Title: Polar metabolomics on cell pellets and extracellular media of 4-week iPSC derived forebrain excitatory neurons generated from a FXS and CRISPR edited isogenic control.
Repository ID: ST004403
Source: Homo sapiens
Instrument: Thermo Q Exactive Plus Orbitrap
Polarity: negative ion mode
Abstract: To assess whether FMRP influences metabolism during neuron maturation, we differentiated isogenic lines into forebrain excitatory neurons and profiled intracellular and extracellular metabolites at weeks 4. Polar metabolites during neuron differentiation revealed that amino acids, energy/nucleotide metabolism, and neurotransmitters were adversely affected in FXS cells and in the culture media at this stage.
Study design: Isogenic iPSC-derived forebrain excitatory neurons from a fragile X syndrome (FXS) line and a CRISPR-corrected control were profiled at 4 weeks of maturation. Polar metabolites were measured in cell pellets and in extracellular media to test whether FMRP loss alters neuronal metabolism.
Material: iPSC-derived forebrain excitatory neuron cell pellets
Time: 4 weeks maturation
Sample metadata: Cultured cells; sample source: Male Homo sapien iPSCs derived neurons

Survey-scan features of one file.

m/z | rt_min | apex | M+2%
244.906 | 0.06 | 5.9e4 | -
117.020 | 0.13 | 2.0e5 | -
106.036 | 0.20 | 1.1e5 | -
117.020 | 0.25 | 2.4e5 | -
176.065 | 0.25 | 9.8e4 | -
138.019 | 0.25 | 8.1e4 | -
139.975 | 0.25 | 6.9e4 | -
139.070 | 0.25 | 6.2e4 | -
106.004 | 0.25 | 6.2e4 | -
181.072 | 0.25 | 6.1e4 | -
120.995 | 0.28 | 6.1e4 | -
122.043 | 0.28 | 5.6e4 | -
106.048 | 0.30 | 1.9e5 | -
208.062 | 0.30 | 5.7e4 | -
125.023 | 0.33 | 6.8e4 | -
114.933 | 0.33 | 5.5e4 | -
217.109 | 0.35 | 9.7e4 | -
202.109 | 0.35 | 5.9e4 | -
96.976 | 0.37 | 8.0e4 | -
206.046 | 0.37 | 6.9e4 | -
220.146 | 0.37 | 6.7e4 | -
110.036 | 0.37 | 5.7e4 | -
121.028 | 0.40 | 3.2e5 | -
123.038 | 0.40 | 8.0e4 | -
169.061 | 0.40 | 6.1e4 | -
175.025 | 0.42 | 8.3e4 | -
174.086 | 0.42 | 7.2e4 | -
101.034 | 0.42 | 6.5e4 | -
154.025 | 0.42 | 6.1e4 | -
207.088 | 0.45 | 1.2e5 | -
132.029 | 0.45 | 1.1e5 | -
93.027 | 0.45 | 1.1e5 | -
108.027 | 0.45 | 9.0e4 | -
126.066 | 0.45 | 7.5e4 | -
205.109 | 0.45 | 7.2e4 | -
181.072 | 0.45 | 7.2e4 | -
73.016 | 0.47 | 3.5e5 | -
85.003 | 0.47 | 1.3e5 | -
120.032 | 0.47 | 1.2e5 | -
179.093 | 0.47 | 1.1e5 | -
215.057 | 0.47 | 1.1e5 | -
163.069 | 0.47 | 1.1e5 | -
186.041 | 0.47 | 1.1e5 | -
182.056 | 0.47 | 1.1e5 | -
163.050 | 0.47 | 1.0e5 | -
134.059 | 0.47 | 9.9e4 | -
127.014 | 0.47 | 9.5e4 | -
245.116 | 0.47 | 8.5e4 | -
221.068 | 0.47 | 7.9e4 | -
143.082 | 0.47 | 7.1e4 | -
122.043 | 0.47 | 6.4e4 | -
106.004 | 0.47 | 6.3e4 | -
219.052 | 0.47 | 5.8e4 | -
192.089 | 0.49 | 8.8e4 | -
192.041 | 0.49 | 8.3e4 | -
188.046 | 0.49 | 7.8e4 | -
112.998 | 0.49 | 7.1e4 | -
136.039 | 0.49 | 6.9e4 | -
195.052 | 0.49 | 6.6e4 | -
188.939 | 0.49 | 6.1e4 | -
105.032 | 0.49 | 5.9e4 | -
117.020 | 0.52 | 4.5e5 | -
228.932 | 0.52 | 2.3e5 | -
106.044 | 0.52 | 1.7e5 | -
168.041 | 0.52 | 1.3e5 | -
146.046 | 0.52 | 1.3e5 | -
122.966 | 0.52 | 1.2e5 | -
147.075 | 0.52 | 1.1e5 | -
197.058 | 0.52 | 1.1e5 | -
160.087 | 0.52 | 1.1e5 | -
199.081 | 0.52 | 1.0e5 | -
271.095 | 0.52 | 9.8e4 | -
140.034 | 0.52 | 9.5e4 | -
188.065 | 0.52 | 9.4e4 | -
334.896 | 0.52 | 9.2e4 | -
148.087 | 0.52 | 9.0e4 | -
234.100 | 0.52 | 8.6e4 | -
214.092 | 0.52 | 8.5e4 | -
198.041 | 0.52 | 8.5e4 | -
256.096 | 0.52 | 8.3e4 | -
148.014 | 0.52 | 8.2e4 | -
268.925 | 0.52 | 8.2e4 | -
211.062 | 0.52 | 8.2e4 | -
254.116 | 0.52 | 8.1e4 | -
166.025 | 0.52 | 7.9e4 | -
165.066 | 0.52 | 7.5e4 | -
294.904 | 0.52 | 7.1e4 | -
224.058 | 0.52 | 6.9e4 | -
232.120 | 0.52 | 6.6e4 | -
228.100 | 0.52 | 5.9e4 | -
283.132 | 0.52 | 5.8e4 | -
119.035 | 0.54 | 1.7e5 | -
141.020 | 0.54 | 1.1e5 | -
129.045 | 0.54 | 9.5e4 | -
174.030 | 0.54 | 9.0e4 | -
204.052 | 0.54 | 6.8e4 | -
207.052 | 0.54 | 6.0e4 | -
206.068 | 0.57 | 1.0e5 | -
123.038 | 0.57 | 9.9e4 | -
129.029 | 0.57 | 8.3e4 | -
